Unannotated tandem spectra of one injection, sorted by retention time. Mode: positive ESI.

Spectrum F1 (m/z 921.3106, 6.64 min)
{84.0810, 5}
{86.0989, 6}
{129.1017, 4}
{184.0694, 6}
{211.2059, 4}
{282.2784, 100}
{283.2804, 21}
{300.2884, 15}
{301.2951, 6}

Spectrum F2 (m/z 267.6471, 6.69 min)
{98.9619, 6}
{104.1063, 34}
{112.9884, 38}
{118.9164, 10}
{124.9996, 20}
{131.0011, 11}
{136.9032, 7}
{136.9269, 23}
{154.9431, 14}
{163.0219, 7}
{172.9514, 8}
{180.9551, 10}
{181.0303, 6}
{184.0339, 6}
{184.0725, 100}
{186.9294, 7}
{190.9625, 22}
{192.9592, 17}
{198.9648, 22}
{216.9800, 20}
{228.9750, 17}
{258.0058, 8}

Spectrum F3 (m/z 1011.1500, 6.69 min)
{86.0905, 4}
{104.1065, 43}
{106.1071, 5}
{496.2876, 5}
{496.3401, 46}
{497.3500, 5}
{518.3213, 100}
{519.3221, 21}
{1011.1378, 9}

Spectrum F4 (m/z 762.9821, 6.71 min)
{104.1060, 15}
{120.0850, 5}
{159.0876, 5}
{184.0725, 100}
{185.0776, 13}
{497.3603, 5}
{518.3143, 14}
{519.3349, 5}
{760.5782, 9}

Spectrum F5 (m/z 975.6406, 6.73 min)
{104.1074, 11}
{184.0750, 19}
{228.1303, 4}
{478.3223, 5}
{480.2331, 4}
{496.3357, 100}
{497.3409, 32}
{498.3329, 8}

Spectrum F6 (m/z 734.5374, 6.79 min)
{136.0740, 6}
{155.0092, 6}
{184.0730, 100}
{185.0735, 7}
{266.2845, 20}
{267.2913, 4}
{284.2908, 12}
{335.2032, 4}
{420.2938, 6}
{438.2959, 47}
{439.2989, 6}

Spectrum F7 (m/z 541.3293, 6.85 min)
{104.1066, 95}
{184.0751, 4}
{339.2885, 5}
{485.2630, 100}
{486.2277, 5}
{486.2599, 6}
{504.3562, 8}
{541.3333, 4}

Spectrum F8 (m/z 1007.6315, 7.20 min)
{341.3031, 36}
{342.3039, 12}
{464.3112, 15}
{465.3208, 5}
{482.3240, 100}
{483.3242, 22}
{484.3290, 6}
{504.2948, 7}
{526.2953, 4}

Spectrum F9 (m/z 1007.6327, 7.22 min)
{184.0774, 4}
{341.3048, 42}
{342.3110, 12}
{421.2673, 9}
{464.3126, 24}
{465.3138, 7}
{482.3242, 100}
{483.2827, 5}
{483.3296, 30}
{484.3161, 6}
{526.2961, 17}

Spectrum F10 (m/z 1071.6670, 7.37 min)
{104.1060, 27}
{184.0716, 5}
{487.2781, 6}
{524.3674, 16}
{525.3824, 5}
{546.3519, 100}
{547.3556, 28}
{548.3553, 6}
{1069.7203, 10}

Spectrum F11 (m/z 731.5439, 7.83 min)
{184.0730, 36}
{377.2659, 100}
{378.2695, 21}

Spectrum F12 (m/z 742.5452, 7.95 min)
{127.1094, 6}
{155.0076, 6}
{184.0728, 100}
{185.0779, 8}
{264.2173, 5}
{361.2766, 6}
{560.2775, 5}
{600.5159, 6}
{601.5245, 22}
{602.5242, 18}
{603.5304, 7}

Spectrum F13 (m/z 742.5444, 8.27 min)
{95.0897, 6}
{184.0728, 100}
{266.2737, 4}
{340.2887, 5}
{558.4822, 6}
{599.5010, 5}
{601.5306, 20}
{602.5210, 16}
{603.5152, 5}

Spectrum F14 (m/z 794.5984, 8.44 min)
{107.0852, 6}
{119.0833, 4}
{184.0741, 100}
{185.0786, 12}
{186.0799, 8}
{651.5383, 11}

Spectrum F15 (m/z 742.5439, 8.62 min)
{104.1087, 5}
{133.0856, 5}
{184.0728, 100}
{221.1418, 6}
{265.2404, 5}
{309.2772, 41}
{310.2875, 8}
{601.5327, 17}
{602.5236, 8}

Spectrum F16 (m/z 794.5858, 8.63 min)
{184.0719, 100}
{185.0760, 11}
{339.2852, 4}
{354.2722, 6}
{606.5626, 4}
{649.5158, 12}
{650.5130, 14}
{651.5280, 10}
{653.5534, 5}

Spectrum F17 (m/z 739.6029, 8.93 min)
{184.0750, 57}
{185.0723, 13}
{381.2959, 100}
{382.2927, 11}
{601.5173, 9}

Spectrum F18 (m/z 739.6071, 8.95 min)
{121.0984, 6}
{131.0657, 5}
{184.0728, 100}
{185.0766, 20}
{263.2003, 7}
{265.2563, 8}
{381.2973, 31}
{597.4943, 6}
{600.5046, 5}
{735.6055, 7}

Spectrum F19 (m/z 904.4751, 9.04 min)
{86.0940, 6}
{104.1065, 10}
{111.1052, 7}
{128.1196, 7}
{185.0766, 8}
{268.0019, 29}
{281.9956, 10}
{283.9979, 44}
{284.9964, 10}
{286.0016, 8}
{303.9918, 9}
{305.9805, 100}
{306.9760, 15}
{307.9817, 14}
{502.3169, 8}
{523.2397, 6}
{562.2733, 7}
{586.2568, 9}
{601.5036, 7}
{605.5490, 10}
{627.5387, 15}
{628.5472, 9}

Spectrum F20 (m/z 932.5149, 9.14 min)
{184.0731, 62}
{267.9991, 32}
{269.0035, 16}
{283.0114, 10}
{283.9980, 59}
{284.9971, 27}
{286.0020, 15}
{305.9793, 100}
{306.9776, 24}
{325.0010, 20}
{590.2921, 15}
{591.2925, 11}
{605.5432, 10}
{608.2394, 10}
{627.5344, 14}
{651.5469, 12}
{734.5785, 11}
{805.5484, 9}
{864.4880, 12}
{893.5068, 10}
{930.5101, 10}
{932.5071, 41}

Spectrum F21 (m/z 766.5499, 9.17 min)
{91.0540, 6}
{184.0735, 100}
{185.0758, 12}
{340.2897, 4}
{361.2813, 5}
{575.4951, 5}
{623.4949, 10}

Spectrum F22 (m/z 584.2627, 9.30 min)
{181.0754, 7}
{211.0859, 5}
{214.0959, 6}
{223.0965, 6}
{227.1059, 11}
{240.1243, 7}
{255.1424, 6}
{269.1081, 9}
{270.0955, 6}
{286.1318, 38}
{287.1274, 11}
{288.1124, 6}
{299.1377, 100}
{299.3090, 6}
{300.1386, 41}
{301.1414, 10}
{397.3646, 6}
{423.6755, 6}
{584.2654, 9}

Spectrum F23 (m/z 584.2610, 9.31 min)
{227.1138, 5}
{286.1270, 22}
{287.1357, 6}
{299.1373, 100}
{300.1427, 22}

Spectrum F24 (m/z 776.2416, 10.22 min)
{184.0712, 29}
{223.0596, 49}
{224.0665, 12}
{285.0059, 14}
{297.0856, 12}
{299.0591, 43}
{300.0597, 16}
{355.0656, 100}
{356.0676, 24}
{357.0668, 23}
{359.0242, 43}
{360.0317, 30}
{361.0290, 13}
{371.1028, 45}
{372.0995, 20}
{373.0970, 12}
{385.2696, 54}
{386.2684, 12}
{390.2606, 11}
{429.0413, 13}
{429.0842, 40}
{430.0969, 13}

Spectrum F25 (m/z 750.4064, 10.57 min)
{385.2730, 12}
{709.3079, 7}
{709.3796, 100}
{710.3837, 35}
{711.3790, 46}
{712.3810, 18}

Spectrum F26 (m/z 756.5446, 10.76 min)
{124.9836, 7}
{146.9801, 13}
{184.0399, 6}
{184.0715, 100}
{475.3487, 7}
{573.4920, 7}
{583.4760, 4}
{711.3806, 5}
{712.3583, 18}
{712.4310, 5}
{713.4033, 12}

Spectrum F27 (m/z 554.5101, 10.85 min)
{121.0980, 5}
{123.1120, 5}
{142.9362, 21}
{144.9323, 6}
{160.9548, 6}
{252.2635, 17}
{264.2686, 100}
{265.2721, 34}
{280.2333, 8}
{282.2845, 22}
{291.2248, 7}

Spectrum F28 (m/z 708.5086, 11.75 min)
{142.9370, 5}
{184.0739, 9}
{222.8777, 6}
{439.2013, 9}
{495.2629, 83}
{496.2667, 26}
{497.2657, 7}
{551.3257, 100}
{552.3268, 33}
{553.3356, 9}
{554.3366, 4}
{607.3845, 71}
{608.3025, 4}
{608.3953, 35}
{609.3942, 11}
{663.4557, 57}
{664.4480, 21}

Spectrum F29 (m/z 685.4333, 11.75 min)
{127.0748, 6}
{223.0621, 7}
{685.4393, 100}

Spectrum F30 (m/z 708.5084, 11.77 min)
{439.2014, 12}
{495.2636, 65}
{496.2638, 19}
{497.2688, 6}
{551.3244, 100}
{552.3293, 38}
{553.3344, 8}
{607.3878, 69}
{608.3881, 31}
{609.3948, 6}
{663.4498, 32}
{664.4498, 13}

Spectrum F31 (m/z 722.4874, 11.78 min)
{223.8899, 7}
{381.8078, 5}
{439.2130, 11}
{440.2134, 6}
{495.1713, 5}
{495.2604, 72}
{496.2658, 16}
{551.3248, 77}
{552.3307, 28}
{607.3939, 64}
{608.3309, 7}
{608.3910, 15}
{609.4010, 15}
{639.5067, 7}
{640.4899, 8}
{663.4552, 48}
{664.4588, 41}
{665.4882, 7}
{685.4359, 100}
{686.4340, 5}

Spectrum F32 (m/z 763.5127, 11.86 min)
{98.0741, 4}
{101.0704, 27}
{184.0731, 100}
{185.0778, 11}
{291.2099, 4}
{619.4530, 4}

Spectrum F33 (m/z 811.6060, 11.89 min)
{146.9807, 14}
{164.0105, 5}
{164.9177, 6}
{184.0471, 9}
{184.0705, 100}
{185.0448, 6}
{185.0722, 7}
{209.0117, 6}
{264.2651, 10}
{279.2684, 9}
{697.4949, 5}
{754.5193, 12}

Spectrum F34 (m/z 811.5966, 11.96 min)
{86.0950, 5}
{146.9853, 11}
{164.0109, 5}
{184.0727, 100}
{185.0764, 18}
{198.8645, 7}
{434.7066, 5}
{468.2598, 5}
{691.5090, 5}
{809.5911, 6}
{811.6047, 6}

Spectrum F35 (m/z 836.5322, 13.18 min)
{146.9768, 5}
{155.0099, 5}
{155.0887, 5}
{171.1150, 5}
{184.0712, 100}
{185.0742, 9}
{207.9972, 32}
{209.0065, 8}
{341.3013, 10}
{342.3002, 7}
{385.2658, 8}
{398.2672, 7}
{508.2645, 5}
{605.5486, 6}
{649.5196, 9}
{651.5383, 42}
{652.5304, 18}
{653.5468, 20}
{654.5570, 8}
{747.4767, 8}
{833.5720, 7}
{836.5273, 11}

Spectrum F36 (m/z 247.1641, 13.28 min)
{107.0605, 13}
{124.0865, 100}
{125.0893, 7}
{148.0857, 26}
{149.0877, 7}
{165.1123, 6}

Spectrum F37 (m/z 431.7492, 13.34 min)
{86.0940, 12}
{124.9976, 24}
{144.9980, 12}
{153.0233, 16}
{163.0132, 40}
{164.0180, 12}
{176.9871, 14}
{181.0224, 24}
{184.0724, 100}
{185.0133, 13}
{186.9966, 12}
{189.0047, 20}
{191.0044, 12}
{191.0372, 22}
{203.0215, 19}
{210.9957, 12}
{215.0140, 19}
{217.0142, 13}
{229.0423, 12}
{231.0672, 12}
{323.7959, 12}
{419.2541, 17}

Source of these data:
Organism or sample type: Mus musculus
Instrument: maXis
Study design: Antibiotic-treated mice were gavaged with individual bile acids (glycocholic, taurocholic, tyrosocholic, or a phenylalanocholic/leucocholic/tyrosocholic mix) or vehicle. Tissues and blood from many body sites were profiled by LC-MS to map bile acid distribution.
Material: esophagus
Extract: methanol-water (7:3)
Health: healthy
Background: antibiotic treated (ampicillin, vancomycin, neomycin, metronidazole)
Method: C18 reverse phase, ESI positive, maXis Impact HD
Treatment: vehicle gavage
Title: Antibiotic Mice All Tissue
Keywords: Antibiotics, Bile Acids, Mice tissue
